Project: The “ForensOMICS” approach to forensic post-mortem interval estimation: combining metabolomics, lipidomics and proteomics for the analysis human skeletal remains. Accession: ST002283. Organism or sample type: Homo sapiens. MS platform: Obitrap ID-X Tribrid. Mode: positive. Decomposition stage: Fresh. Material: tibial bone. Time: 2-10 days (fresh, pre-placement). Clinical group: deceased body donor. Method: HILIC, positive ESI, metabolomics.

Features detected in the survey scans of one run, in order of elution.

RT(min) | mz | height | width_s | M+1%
7.16 | 130.0857 | 6.4e4 | 5 | -
7.21 | 183.1121 | 7.8e4 | 5 | -
7.22 | 425.2136 | 1.7e5 | 5 | -
7.22 | 283.1391 | 9.5e4 | 6 | -
7.22 | 327.1653 | 7.6e4 | 6 | -
7.24 | 410.7870 | 3.2e5 | 2 | -
7.24 | 427.8133 | 3.0e5 | 2 | -
7.24 | 570.7108 | 2.6e5 | 7 | 20
7.24 | 489.8053 | 2.2e5 | 28 | -
7.24 | 428.7973 | 1.6e5 | 2 | -
7.24 | 412.7826 | 1.4e5 | 2 | -
7.24 | 429.8089 | 1.1e5 | 4 | -
7.24 | 587.7373 | 9.7e4 | 10 | -
7.24 | 496.8136 | 9.6e4 | 6 | -
7.24 | 451.8134 | 7.3e4 | 4 | -
7.24 | 638.6980 | 6.7e4 | 6 | -
7.25 | 173.4613 | 1.6e5 | 3 | -
7.25 | 453.2086 | 7.5e4 | 5 | -
7.25 | 768.5425 | 7.0e4 | 3 | -
7.27 | 713.3119 | 1.9e5 | 5 | 46
7.27 | 181.0251 | 8.2e4 | 4 | -
7.28 | 253.1080 | 1.6e5 | 4 | 16
7.28 | 346.1826 | 1.0e5 | 5 | -
7.28 | 254.1065 | 8.4e4 | 5 | -
7.30 | 270.1074 | 1.6e5 | 7 | -
7.30 | 330.1648 | 9.4e4 | 7 | -
7.30 | 309.1159 | 8.1e4 | 6 | -
7.30 | 287.1340 | 6.0e4 | 10 | -
7.35 | 814.0718 | 2.3e5 | 3 | -
7.35 | 592.4172 | 1.4e5 | 2 | -
7.35 | 424.2182 | 1.3e5 | 6 | -
7.35 | 992.7417 | 1.2e5 | 3 | 55
7.35 | 285.1547 | 1.1e5 | 5 | -
7.35 | 695.5074 | 9.9e4 | 2 | -
7.35 | 393.2091 | 8.9e4 | 3 | -
7.35 | 460.3105 | 8.2e4 | 3 | -
7.35 | 858.5976 | 7.3e4 | 2 | -
7.35 | 353.1810 | 7.0e4 | 6 | -
7.35 | 349.1824 | 6.8e4 | 12 | -
7.35 | 670.3499 | 6.3e4 | 5 | -
7.35 | 708.5094 | 6.0e4 | 2 | -
7.36 | 199.1434 | 2.2e5 | 7 | -
7.36 | 313.1495 | 1.0e5 | 9 | -
7.37 | 141.0765 | 3.4e5 | 4 | -
7.37 | 173.1027 | 1.2e5 | 18 | -
7.37 | 441.2082 | 1.0e5 | 5 | -
7.37 | 258.1439 | 6.2e4 | 5 | -
7.39 | 115.0861 | 3.9e5 | 5 | -
7.39 | 366.2017 | 6.9e4 | 5 | -
7.40 | 578.0767 | 1.3e5 | 3 | -
7.40 | 443.2239 | 1.2e5 | 5 | -
7.40 | 607.4277 | 1.2e5 | 3 | -
7.40 | 295.1753 | 1.1e5 | 3 | -
7.40 | 508.6585 | 1.0e5 | 7 | -
7.40 | 615.3438 | 6.8e4 | 7 | -
7.40 | 554.0574 | 6.6e4 | 8 | -
7.41 | 104.1065 | 1.9e5 | 5 | -
7.43 | 154.0969 | 1.9e5 | 5 | -
7.43 | 476.2129 | 1.0e5 | 5 | 31
7.43 | 570.2863 | 7.2e4 | 7 | -
7.44 | 385.2442 | 1.0e5 | 5 | -
7.44 | 229.1651 | 6.8e4 | 3 | -
7.44 | 384.1873 | 6.4e4 | 6 | -
7.45 | 173.4619 | 1.2e5 | 3 | -
7.48 | 387.2598 | 1.6e5 | 4 | -
7.48 | 372.2589 | 1.5e5 | 3 | -
7.48 | 143.1174 | 1.3e5 | 4 | -
7.48 | 483.2553 | 1.1e5 | 4 | 27
7.48 | 563.0670 | 1.1e5 | 5 | -
7.48 | 537.6748 | 1.1e5 | 9 | -
7.48 | 582.2902 | 9.8e4 | 4 | 26
7.48 | 710.4471 | 7.4e4 | 4 | -
7.48 | 651.3443 | 6.9e4 | 5 | -
7.48 | 398.2028 | 6.8e4 | 6 | -
7.48 | 304.1316 | 6.7e4 | 3 | -
7.48 | 640.7361 | 6.6e4 | 4 | -
7.48 | 539.0481 | 6.3e4 | 2 | -
7.49 | 270.1916 | 1.4e5 | 4 | -
7.49 | 141.0654 | 1.4e5 | 5 | -
7.52 | 200.1387 | 2.4e5 | 5 | -
7.52 | 202.1292 | 6.5e4 | 5 | -
7.56 | 118.0858 | 3.5e5 | 17 | -
7.56 | 202.1655 | 3.3e5 | 5 | -
7.56 | 274.1500 | 2.5e5 | 5 | -
7.56 | 442.2286 | 1.1e5 | 3 | -
7.56 | 721.5047 | 9.2e4 | 7 | -
7.56 | 836.5867 | 9.0e4 | 3 | -
7.56 | 125.9857 | 7.5e4 | 6 | -
7.56 | 240.1797 | 7.4e4 | 7 | -
7.56 | 469.2393 | 7.4e4 | 7 | -
7.56 | 842.0231 | 7.3e4 | 3 | -
7.56 | 373.2441 | 7.0e4 | 5 | -
7.56 | 455.2240 | 6.8e4 | 5 | -
7.56 | 358.1714 | 6.3e4 | 6 | -
7.56 | 341.1449 | 6.3e4 | 6 | -
7.57 | 173.4614 | 2.0e5 | 5 | -
7.57 | 354.1763 | 7.0e4 | 5 | -
7.57 | 713.3119 | 3.9e5 | 5 | 41
7.59 | 173.4589 | 9.1e4 | 2 | -
7.59 | 159.1123 | 8.6e4 | 5 | -
